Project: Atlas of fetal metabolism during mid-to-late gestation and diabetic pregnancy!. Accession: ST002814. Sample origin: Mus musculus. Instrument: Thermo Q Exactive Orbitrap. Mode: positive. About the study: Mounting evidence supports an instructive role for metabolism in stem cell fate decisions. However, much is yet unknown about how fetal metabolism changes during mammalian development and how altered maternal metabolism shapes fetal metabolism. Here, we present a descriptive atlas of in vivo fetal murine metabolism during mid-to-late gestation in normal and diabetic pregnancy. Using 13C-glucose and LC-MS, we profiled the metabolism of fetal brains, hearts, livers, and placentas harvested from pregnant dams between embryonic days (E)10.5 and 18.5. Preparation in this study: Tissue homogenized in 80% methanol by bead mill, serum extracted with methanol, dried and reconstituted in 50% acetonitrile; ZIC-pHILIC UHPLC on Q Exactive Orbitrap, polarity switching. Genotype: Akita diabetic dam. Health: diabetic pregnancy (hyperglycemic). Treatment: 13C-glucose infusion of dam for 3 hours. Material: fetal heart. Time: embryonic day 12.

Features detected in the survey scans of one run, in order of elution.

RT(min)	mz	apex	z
17.31	242.9104	1.2e4	-
17.31	235.9570	9.3e3	-
17.31	290.9180	7.9e3	-
17.31	186.9481	7.7e3	-
17.31	196.9381	7.6e3	-
17.31	356.0154	6.4e3	-
17.31	182.9492	5.9e3	-
17.31	296.8853	5.6e3	-
17.31	367.9111	5.2e3	-
17.31	371.9797	4.4e3	-
17.37	218.8957	6.7e4	-
17.37	312.9000	1.2e4	-
17.37	356.8896	1.2e4	-
17.37	378.8734	1.1e4	-
17.37	212.0782	6.6e3	-
17.37	434.8681	5.9e3	-
17.37	322.9036	4.5e3	-
17.37	139.1231	3.7e3	-
17.37	191.1644	3.7e3	-
17.43	212.1153	6.1e3	-
17.43	212.0101	5.7e3	-
17.43	212.0680	5.2e3	-
17.43	313.9338	3.6e3	-
17.49	438.8395	1.0e4	-
17.49	180.9641	9.6e3	-
17.49	390.8774	7.9e3	-
17.49	484.8955	6.6e3	-
17.49	113.0714	4.2e3	-
17.49	226.9044	3.9e3	-
17.49	249.1961	3.9e3	-
17.55	268.8933	3.3e4	-
17.55	184.9615	1.1e4	-
17.55	186.9120	7.0e3	-
17.55	284.9202	5.9e3	-
17.55	149.0599	3.8e3	-
17.55	315.1497	3.5e3	-
17.61	274.9362	8.3e3	-
17.61	358.9185	3.5e3	-
17.67	128.9537	1.6e5	-
17.67	296.9179	1.1e4	-
17.67	250.9332	8.6e3	-
17.67	318.9006	5.5e3	-
17.67	190.1440	4.2e3	-
17.67	215.1578	4.1e3	-
17.67	116.1074	4.0e3	-
17.67	380.8994	3.6e3	-
17.67	121.9733	3.5e3	-
17.73	202.9218	9.9e4	-
17.73	164.9302	2.6e4	-
17.73	234.9178	2.2e4	-
17.73	228.9510	1.4e4	-
17.73	106.9720	7.9e3	-
17.73	306.9282	7.8e3	-
17.73	328.9101	5.8e3	-
17.73	362.0231	5.5e3	-
17.73	292.9079	5.3e3	-
17.73	175.1191	5.2e3	-
17.73	187.9451	5.1e3	-
17.73	156.9808	4.9e3	-
17.73	188.9417	4.9e3	-
17.73	257.9327	4.8e3	-
17.79	212.0912	6.4e4	-
17.79	203.9558	5.0e4	-
17.79	226.9364	1.4e4	-
17.79	422.8641	1.1e4	-
17.79	198.0074	4.1e3	-
17.85	212.0597	2.3e4	-
17.91	186.9442	3.5e4	-
17.91	406.8875	1.1e4	-
17.91	297.7023	7.5e3	-
17.91	198.9056	4.5e3	-
17.91	201.9731	3.9e3	-
17.97	142.9482	4.2e4	-
17.97	206.9436	1.5e4	-
17.97	220.9254	8.6e3	-
17.97	212.0733	8.1e3	-
17.97	195.9743	5.8e3	-
17.97	99.0558	4.1e3	-
17.97	101.0602	3.7e3	-
17.97	112.0761	3.6e3	-
18.03	239.9322	9.7e3	-
18.03	462.8574	4.8e3	-
18.03	163.0755	4.0e3	-
18.03	187.1332	3.6e3	-
18.09	180.9396	7.8e3	-
18.09	280.9113	6.8e3	-
18.09	395.9985	5.0e3	-
18.09	118.0502	3.7e3	-
18.15	212.1239	5.0e3	-
18.15	122.9701	4.3e3	-
18.15	224.1284	4.1e3	-
18.15	147.0765	4.0e3	-
18.21	218.9487	2.8e4	-
18.21	242.1578	4.5e3	-
18.26	140.9716	4.4e4	-
18.26	120.9726	2.7e4	-
18.26	262.1436	4.6e3	-
18.26	79.0195	3.8e3	-
18.26	137.0251	3.8e3	-
18.33	362.8977	1.4e4	-
18.33	214.9395	8.9e3	-
18.33	384.9053	7.7e3	-
18.33	144.0430	7.3e3	-
18.33	223.9544	5.0e3	-
18.33	79.0032	4.6e3	-
18.33	405.1995	4.5e3	-
18.33	332.0537	4.3e3	-
18.33	198.1492	4.0e3	-
18.33	151.0867	3.7e3	-
18.39	212.0128	2.0e4	-
18.39	162.1126	4.3e3	-
18.39	264.1591	3.4e3	-
18.39	187.1078	3.3e3	-
18.45	212.0525	1.1e4	-
18.45	524.8577	4.6e3	-
18.45	147.1129	4.2e3	-
18.51	212.0911	6.8e4	-
18.51	458.8858	4.7e3	-
18.51	191.1106	3.9e3	-
18.57	212.1315	2.2e4	-
18.57	212.1388	1.0e4	-
18.57	238.8985	6.5e3	-
18.62	116.1074	3.6e3	-
18.62	344.9552	3.3e3	-
18.68	354.0354	5.1e3	-
18.68	221.0741	4.1e3	-
18.74	288.2532	4.4e3	-
18.74	195.0652	4.4e3	-
18.74	298.9221	4.1e3	-
18.80	188.0920	4.2e3	-
18.80	536.8636	4.0e3	-
18.86	212.1772	2.5e4	-
18.86	212.0653	1.1e4	-
18.86	101.0602	3.2e3	-
18.93	212.1189	5.2e3	-
18.93	140.9592	4.3e3	-
18.99	296.9260	3.3e4	-
18.99	217.9501	1.6e4	-
18.99	124.0414	5.6e3	-
18.99	281.9454	5.2e3	-
18.99	338.8943	4.8e3	-
18.99	298.9591	4.7e3	-
18.99	106.0688	3.9e3	-
18.99	281.9706	3.8e3	-
19.04	143.0397	1.5e5	-
19.04	212.0124	2.3e4	-
19.04	212.1088	1.2e4	-
19.04	179.0106	6.7e3	-
19.04	280.9837	5.9e3	-
19.04	454.8691	4.3e3	-
19.04	187.9451	4.0e3	-
19.04	462.8829	4.0e3	-
19.04	440.8756	3.9e3	-
19.04	432.8872	3.7e3	-
19.04	211.9524	3.7e3	-
19.04	191.1644	3.5e3	-
19.10	343.8948	5.3e3	-
19.10	230.1748	4.1e3	-
19.10	206.1026	4.1e3	-
19.10	244.9404	3.7e3	-
19.16	297.9600	3.7e4	-
19.16	274.9440	2.7e4	-
19.16	212.1751	1.8e4	-
19.16	262.9383	1.1e4	-
19.16	163.0330	9.1e3	-
19.16	275.9566	5.8e3	-
19.16	189.1230	4.1e3	-
19.16	196.1259	4.0e3	-
19.16	143.0704	3.5e3	-
19.22	212.1312	2.1e4	-
19.22	89.0716	4.6e3	-
19.22	216.1598	4.3e3	-
19.22	163.0755	3.9e3	-
19.22	370.2336	3.7e3	-
19.28	300.9230	1.6e4	-
19.28	278.9279	8.0e3	-
19.28	271.1433	5.0e3	-
19.28	342.1698	4.9e3	-
19.28	215.1575	3.6e3	-
19.33	162.0707	1.3e4	-
19.39	352.9378	5.0e3	-
19.39	99.0558	3.7e3	-
19.45	220.1777	5.1e3	-
19.51	142.0057	2.9e4	-
19.51	198.0168	5.4e3	-
19.51	242.1578	4.6e3	-
19.51	255.2320	4.1e3	-
19.51	195.0652	3.9e3	-
19.51	137.0250	3.7e3	-
19.51	198.9056	3.7e3	-
19.51	252.9908	3.4e3	-
19.56	219.9829	4.8e4	-
19.56	212.1282	3.0e4	-
19.56	223.9801	7.5e3	-
19.56	102.0134	7.0e3	-
19.56	203.0066	6.9e3	-
19.56	198.9619	6.0e3	-
19.56	168.0439	3.6e3	-
19.62	212.0868	2.9e4	-
19.62	274.9593	9.0e3	-
